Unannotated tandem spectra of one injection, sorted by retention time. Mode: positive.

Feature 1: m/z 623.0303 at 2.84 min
171.0800[149]
207.0760[129]
213.0945[149]
236.1453[154]
244.1199[192]
280.1268[235]
382.1121[132]
413.1906[162]
423.2474[185]
466.6526[152]
469.1034[139]
589.7191[172]
621.3195[134]
623.0350[999]

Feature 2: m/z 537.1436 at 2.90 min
205.0174[397]
206.0225[117]
223.0276[728]
224.0322[90]
225.0293[95]
241.0374[999]
242.0416[78]
259.0460[229]
371.0818[610]
372.0807[67]
372.1192[61]
389.0916[209]
390.0953[57]
391.1179[93]

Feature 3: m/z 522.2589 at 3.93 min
116.0686[110]
120.0772[123]
201.1236[130]
205.0891[116]
227.0972[114]
248.1360[130]
295.1716[112]
302.1477[999]
340.1908[135]
395.4723[123]
399.1910[128]
400.2102[110]
413.2013[112]
417.2078[126]

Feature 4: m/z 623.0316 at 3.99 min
166.0897[773]
190.0907[714]
227.1030[785]
244.1040[714]
271.7364[738]
314.1225[678]
335.2084[666]
369.1864[797]
394.0150[690]
455.2191[690]
484.1520[761]
539.9998[999]
543.6763[773]
551.6915[678]

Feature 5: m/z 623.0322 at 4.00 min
118.0906[368]
226.1159[356]
261.0377[418]
290.9283[400]
307.1339[356]
323.1423[325]
457.9977[337]
477.9949[830]
528.0192[337]
540.0038[431]
565.3199[325]
590.9990[362]
607.2786[325]
623.0302[999]

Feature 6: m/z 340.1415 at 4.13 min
97.0660[71]
121.0640[71]
123.0425[75]
124.9372[69]
143.0275[75]
195.0917[78]
196.9316[84]
203.0199[73]
210.0686[102]
223.0869[999]
223.1163[117]
224.0906[147]
262.9680[85]
274.9047[70]

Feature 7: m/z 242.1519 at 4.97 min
95.0614[76]
98.9651[63]
111.0364[74]
130.0663[119]
132.9285[68]
158.0644[113]
159.0675[999]
160.0706[155]
165.0362[71]
171.8518[68]
172.0762[295]
173.0834[111]
185.0793[65]
186.0882[140]

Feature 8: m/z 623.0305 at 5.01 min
137.1394[310]
239.9085[272]
246.9171[359]
249.1210[339]
260.9962[310]
277.1342[291]
316.1135[325]
396.0033[296]
409.2690[272]
438.2393[310]
477.9799[286]
539.9952[625]
568.8851[276]
623.0375[999]

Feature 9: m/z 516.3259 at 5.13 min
136.0656[189]
141.0019[130]
201.1348[175]
213.9829[178]
267.2365[144]
290.0762[194]
291.0599[144]
291.6944[133]
300.9293[159]
307.2203[142]
320.9870[142]
397.0232[135]
488.3289[135]
516.3206[999]

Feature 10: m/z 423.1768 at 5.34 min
62.8911[108]
133.0658[190]
137.0621[134]
142.9370[999]
143.0867[108]
149.0199[125]
160.9489[134]
176.9782[153]
183.0668[120]
200.9911[122]
202.1652[122]
211.0707[141]
264.2618[113]
271.1305[113]

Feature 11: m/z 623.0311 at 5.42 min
230.1147[197]
264.2589[248]
270.9148[188]
282.2787[379]
351.3013[229]
398.2010[204]
437.1825[627]
438.1917[191]
478.9784[194]
507.7543[213]
540.0080[665]
563.2515[188]
581.3303[184]
623.0320[999]

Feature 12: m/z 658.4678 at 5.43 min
207.1070[121]
239.0003[119]
244.2606[999]
258.1547[106]
344.2393[117]
379.1601[102]
389.0943[111]
417.1955[104]
437.1920[169]
438.1950[236]
458.0563[117]
490.1536[188]
582.8929[110]
597.1750[106]

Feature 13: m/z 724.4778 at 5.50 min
152.0686[63]
164.9160[60]
271.1470[70]
310.2767[80]
313.3503[54]
337.2497[78]
338.1117[58]
418.9109[58]
436.2764[65]
436.7124[64]
437.1923[999]
437.2798[99]
438.1956[426]
439.1937[164]

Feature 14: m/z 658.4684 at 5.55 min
217.0620[58]
244.2634[999]
245.2661[244]
246.2666[70]
246.2753[57]
300.1372[60]
305.2625[65]
339.2453[61]
357.0286[64]
401.1697[75]
437.1962[111]
438.1971[76]
563.1290[55]
603.1121[61]

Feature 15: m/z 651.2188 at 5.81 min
153.1292[58]
164.9261[58]
202.0860[63]
215.1389[68]
337.1039[999]
337.1655[64]
338.1097[309]
338.1846[83]
339.1168[73]
339.2089[62]
339.2565[58]
385.1286[63]
423.1689[59]
437.1936[177]

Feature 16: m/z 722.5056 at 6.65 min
117.0945[148]
133.0850[460]
165.0896[164]
175.0937[203]
177.1088[507]
184.0718[999]
185.0730[197]
247.1991[241]
253.1449[146]
279.1491[150]
291.2316[320]
292.2334[219]
301.1390[190]
335.2587[263]

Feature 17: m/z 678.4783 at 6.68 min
127.1452[173]
133.0843[519]
149.0932[272]
165.0910[211]
177.1125[417]
184.0723[999]
191.1016[211]
209.1110[192]
221.1360[251]
291.2291[746]
301.1470[175]
335.2614[213]
341.3080[141]
538.5213[185]

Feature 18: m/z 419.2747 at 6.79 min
100.0752[78]
117.0600[107]
125.1013[96]
129.1058[81]
144.0440[113]
149.0259[81]
154.9597[99]
158.0281[93]
161.0383[86]
190.0849[82]
284.2531[84]
294.1346[78]
417.1627[75]
419.2762[999]

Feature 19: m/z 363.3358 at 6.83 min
108.0634[89]
125.0150[97]
149.1069[999]
150.1112[255]
151.1243[130]
163.1266[92]
170.9903[101]
184.0738[133]
210.9700[86]
251.2082[94]
264.7666[84]
345.3281[588]
346.3250[363]
347.3344[106]

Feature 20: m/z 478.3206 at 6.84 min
111.0846[129]
134.0170[129]
142.0284[126]
150.0605[135]
173.1283[133]
176.0384[131]
216.1317[126]
310.3071[150]
341.3043[999]
344.9262[150]
375.3078[137]
396.3549[126]
430.8259[168]
478.3229[990]

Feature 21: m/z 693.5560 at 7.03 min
125.1175[141]
157.0733[150]
164.9318[156]
184.0759[253]
377.2685[182]
384.2723[146]
550.5202[999]
551.5259[568]
552.5345[896]
552.6368[146]
553.5370[270]
553.7094[141]
554.5481[193]
691.3774[214]

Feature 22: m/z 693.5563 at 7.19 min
239.2470[114]
265.2750[108]
270.3159[158]
299.2670[116]
343.1864[111]
377.2714[188]
425.3073[135]
550.5178[619]
550.6157[109]
551.5129[322]
552.5385[999]
553.5392[261]
553.6027[175]
554.5442[122]

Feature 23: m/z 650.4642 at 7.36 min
137.1342[223]
184.0717[518]
313.3582[146]
347.2626[139]
349.1469[141]
391.3363[139]
408.2508[146]
412.2609[150]
426.2657[148]
509.4566[999]
510.2295[159]
510.4474[185]
510.4756[154]
648.5134[141]

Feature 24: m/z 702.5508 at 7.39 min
124.9985[72]
133.0821[48]
135.1150[51]
172.1020[56]
184.0725[999]
185.0780[84]
186.0755[49]
279.2683[98]
297.3372[52]
313.3572[49]
339.2918[315]
340.2879[71]
364.2625[130]
391.2703[55]

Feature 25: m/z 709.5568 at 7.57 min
113.0625[82]
164.0290[88]
184.0715[858]
185.0704[171]
328.3909[93]
340.2205[86]
351.2644[123]
353.2636[819]
354.2685[139]
377.2935[84]
379.2804[999]
379.3344[104]
380.2883[456]
510.8674[93]

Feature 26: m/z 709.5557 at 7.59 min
162.0411[83]
184.0717[999]
184.1248[79]
185.0761[148]
186.0786[79]
264.2741[133]
313.0937[78]
353.2654[727]
354.2704[89]
379.2807[956]
380.2783[84]
380.3352[82]
418.2956[78]
622.0204[78]

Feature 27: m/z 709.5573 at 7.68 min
133.0855[36]
142.0989[39]
184.0715[385]
185.0734[53]
351.2484[50]
352.2564[37]
353.2652[697]
354.2704[154]
355.2692[39]
378.3319[40]
379.2807[999]
379.3364[108]
380.2831[300]
381.2941[39]

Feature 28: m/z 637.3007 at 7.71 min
117.0910[155]
168.1217[176]
184.0733[192]
266.2748[158]
279.1515[288]
281.1544[171]
379.2739[203]
393.0851[503]
425.3541[169]
439.4235[187]
525.1854[336]
581.2364[999]
582.2446[304]
637.2982[363]

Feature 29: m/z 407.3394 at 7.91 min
110.1019[139]
125.0036[251]
129.0495[110]
151.1628[101]
153.0899[110]
183.8071[119]
184.0719[418]
193.1669[119]
251.1321[105]
264.2723[329]
349.2324[105]
373.3534[100]
387.3553[105]
407.3401[999]

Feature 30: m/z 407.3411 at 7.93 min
125.0258[104]
125.1036[81]
160.0562[82]
184.0718[203]
203.1753[83]
263.1480[85]
264.0840[80]
264.2741[140]
291.7520[93]
337.2055[78]
358.2872[86]
361.3451[87]
402.0930[77]
407.3420[999]

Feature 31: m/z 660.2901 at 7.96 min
130.0996[278]
151.1534[283]
155.0145[383]
205.1098[278]
264.2709[477]
265.2599[293]
280.2616[353]
296.3371[298]
502.4844[283]
502.5139[721]
520.5039[999]
520.5524[358]
521.5106[303]
660.2877[865]

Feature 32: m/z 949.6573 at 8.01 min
140.0639[60]
296.3375[98]
297.3387[62]
313.3553[999]
314.3610[271]
342.1326[65]
375.2143[62]
494.5859[81]
509.2054[62]
611.2559[65]
637.3044[135]
639.2826[77]
760.5850[79]
782.8043[67]

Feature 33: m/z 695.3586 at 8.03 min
184.0731[999]
239.2364[225]
282.2827[269]
313.3635[311]
340.1255[153]
427.3180[244]
525.1912[299]
550.5491[158]
551.5054[370]
552.5287[405]
553.5416[291]
558.4972[160]
581.2557[197]
638.3199[187]

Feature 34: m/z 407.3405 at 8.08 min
100.0736[136]
125.0862[150]
163.1445[138]
166.1132[175]
180.0541[147]
184.0721[477]
186.0702[143]
196.1459[136]
203.0003[157]
251.0478[173]
264.2753[249]
278.2139[143]
388.3781[143]
407.3392[999]

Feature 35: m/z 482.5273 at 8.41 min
125.1278[92]
127.0338[82]
133.0677[99]
140.0684[96]
204.1336[86]
226.2434[85]
254.2857[255]
255.2844[156]
265.9602[88]
268.2990[80]
298.3101[88]
464.5202[156]
479.4823[89]
482.5237[999]

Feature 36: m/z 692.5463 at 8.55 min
104.1040[64]
125.0060[67]
184.0014[67]
184.0711[999]
185.0750[164]
218.1262[75]
250.2449[64]
285.2834[75]
325.1999[66]
368.3621[74]
550.5363[92]
551.5037[175]
552.5215[119]
692.5512[80]

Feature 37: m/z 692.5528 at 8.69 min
112.1242[88]
184.0716[999]
185.0738[133]
186.0771[94]
221.2141[84]
296.2589[87]
313.2939[114]
335.1839[96]
356.3459[91]
550.5121[182]
551.4910[124]
552.5256[227]
552.6318[108]
689.5605[82]

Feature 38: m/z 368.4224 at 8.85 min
109.1006[88]
120.0903[86]
137.1296[97]
178.1649[89]
183.1179[101]
243.0987[81]
287.2978[85]
310.1575[92]
321.0227[97]
325.3358[91]
327.2389[98]
328.2573[81]
365.7265[95]
368.4247[999]

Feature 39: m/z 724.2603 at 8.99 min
164.0089[132]
184.0721[999]
185.0741[126]
290.1492[76]
337.2815[75]
364.2616[75]
414.2664[103]
683.2374[686]
684.2388[544]
684.3349[105]
684.4094[97]
685.2287[303]
686.2301[152]
720.5744[127]

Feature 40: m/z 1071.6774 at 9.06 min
204.0868[149]
204.1340[79]
449.3086[106]
451.3703[999]
452.3763[132]
453.4042[118]
454.9938[76]
521.5181[104]
530.2033[77]
643.2903[669]
643.3836[79]
644.2944[197]
645.2871[102]
645.2992[142]

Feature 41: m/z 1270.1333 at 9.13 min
184.0723[403]
650.4153[155]
734.5416[345]
734.5758[166]
735.5753[196]
758.5692[599]
759.5768[555]
760.5803[999]
760.6724[196]
761.5919[638]
762.5994[301]
782.5458[226]
786.6055[315]
788.6283[342]

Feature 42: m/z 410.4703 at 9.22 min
109.1091[84]
174.0549[72]
177.1261[59]
184.0732[220]
214.2566[57]
242.2835[62]
264.2658[138]
311.6852[58]
312.3251[58]
373.7256[67]
382.4412[59]
394.0104[66]
408.3910[82]
410.4700[999]

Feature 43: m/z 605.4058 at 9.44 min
124.0872[197]
207.0586[123]
225.0744[424]
226.0786[291]
260.3068[135]
287.9769[122]
304.2468[125]
433.2527[146]
482.5724[123]
493.2709[277]
493.4535[129]
495.2833[144]
545.3809[214]
605.4061[999]

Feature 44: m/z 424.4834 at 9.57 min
113.1004[170]
123.1199[122]
127.0678[126]
156.1299[119]
167.1210[133]
172.1981[155]
173.0600[126]
177.1131[175]
214.2417[135]
237.2273[153]
252.2768[135]
256.2971[175]
394.4529[172]
424.4879[999]

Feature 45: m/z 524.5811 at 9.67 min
205.1998[158]
213.2529[158]
268.3014[141]
270.2794[125]
272.2999[212]
282.3124[172]
283.2760[225]
295.1329[145]
480.5148[759]
481.5211[212]
506.5734[207]
521.5974[118]
522.6008[218]
524.5814[999]

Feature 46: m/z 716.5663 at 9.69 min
184.0716[466]
252.2652[191]
264.2698[999]
265.2685[292]
272.2542[275]
490.5040[107]
506.4887[149]
518.4966[535]
519.4950[159]
536.5054[378]
537.5115[163]
575.5064[121]
577.5211[116]
698.5461[123]

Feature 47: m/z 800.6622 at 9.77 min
120.9704[64]
125.0021[145]
184.0730[999]
185.0805[100]
264.2682[65]
321.2386[65]
417.3643[75]
602.5851[84]
603.5849[69]
604.6050[73]
620.5956[116]
621.6005[63]
738.5538[78]
782.6510[71]

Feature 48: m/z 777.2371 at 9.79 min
223.0629[463]
297.0813[161]
299.0684[269]
355.0750[377]
356.0806[143]
371.1030[999]
372.1022[405]
373.1010[159]
429.0887[224]
430.0885[205]
445.1227[294]
446.1180[260]
503.1631[144]
504.1122[143]

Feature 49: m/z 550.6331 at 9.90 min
133.0941[202]
254.2846[175]
258.0125[168]
266.2523[168]
277.1714[164]
282.3178[166]
464.5223[177]
489.3964[173]
492.5435[416]
493.5786[184]
519.6821[184]
533.5464[186]
548.4079[204]
550.6359[999]

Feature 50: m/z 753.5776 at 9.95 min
143.0869[187]
184.0728[341]
297.1418[199]
307.2979[225]
331.2899[194]
361.2743[999]
362.2734[350]
363.2830[192]
392.2974[258]
482.5243[367]
614.5549[270]
697.4819[246]
698.4657[189]
750.5194[232]

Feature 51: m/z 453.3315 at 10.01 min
100.1309[53]
101.0607[83]
135.1188[57]
187.0356[999]
188.0396[193]
200.2054[61]
205.0458[145]
213.0880[55]
263.2317[55]
333.3073[63]
395.3921[72]
396.3964[55]
435.2216[55]
451.4886[54]

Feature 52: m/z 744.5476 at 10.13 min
178.1677[134]
184.0729[649]
209.1059[189]
233.1034[124]
251.0929[807]
269.1009[999]
270.1034[257]
275.0891[124]
438.5001[160]
603.5291[562]
604.5379[195]
605.5474[646]
606.5518[178]
742.5150[255]

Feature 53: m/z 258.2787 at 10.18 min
105.0719[63]
110.0189[66]
130.0636[74]
130.0907[50]
146.0644[138]
147.0689[121]
158.0513[55]
175.0626[999]
176.0720[114]
186.0676[73]
188.0704[190]
189.0782[124]
198.1080[57]
200.0995[61]

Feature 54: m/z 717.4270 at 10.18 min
111.0889[87]
124.0857[87]
184.0714[227]
193.1599[105]
243.1369[77]
264.2702[108]
280.2569[95]
438.5066[131]
497.2809[999]
498.2805[431]
499.2846[73]
510.5604[81]
575.5063[137]
717.4297[224]

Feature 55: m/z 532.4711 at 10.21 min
96.9293[97]
165.1082[76]
256.2638[81]
284.2968[139]
290.3259[76]
305.2495[80]
409.1410[84]
513.1722[92]
529.4368[99]
529.4841[77]
529.5124[85]
529.5474[97]
530.4311[110]
532.4714[999]

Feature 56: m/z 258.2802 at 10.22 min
104.0479[49]
130.0658[52]
134.0476[62]
140.0321[50]
146.0558[75]
147.0674[171]
175.0631[999]
175.1051[59]
176.0682[239]
186.0602[49]
188.0707[161]
189.0781[87]
189.1120[49]
244.0683[49]

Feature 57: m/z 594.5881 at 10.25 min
252.2704[338]
264.2703[999]
265.2767[247]
282.2786[252]
283.3177[71]
284.2925[88]
312.3160[84]
482.5294[77]
492.5515[115]
493.5453[71]
576.5818[72]
578.6498[89]
591.5638[75]
592.7158[95]

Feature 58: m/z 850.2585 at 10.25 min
223.0633[293]
297.0865[221]
299.0691[251]
355.0717[655]
356.0716[479]
359.0247[253]
371.1062[999]
372.1068[373]
373.1012[240]
430.0919[250]
445.1281[282]
446.1251[159]
489.0605[150]
510.5650[213]

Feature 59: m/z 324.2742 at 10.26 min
96.0785[100]
123.0921[115]
123.1142[95]
127.0400[107]
133.1084[88]
141.1332[101]
185.1292[91]
210.1249[115]
241.1062[86]
253.1390[86]
282.3258[117]
282.8203[95]
322.3130[110]
324.2744[999]

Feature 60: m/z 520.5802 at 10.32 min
112.0843[346]
124.0862[487]
166.1186[376]
208.1133[299]
256.2573[546]
262.2611[397]
293.2084[290]
322.3511[692]
382.3752[341]
438.4937[478]
475.4155[307]
506.5666[525]
518.5400[555]
520.5829[999]

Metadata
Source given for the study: Pseudomonas aeruginosa group
Instrument: maXis
Health: cystic fibrosis
Material: sputum culture in artificial CF medium
Setting: pH 8
Title: WinCF pH Experiments
Repository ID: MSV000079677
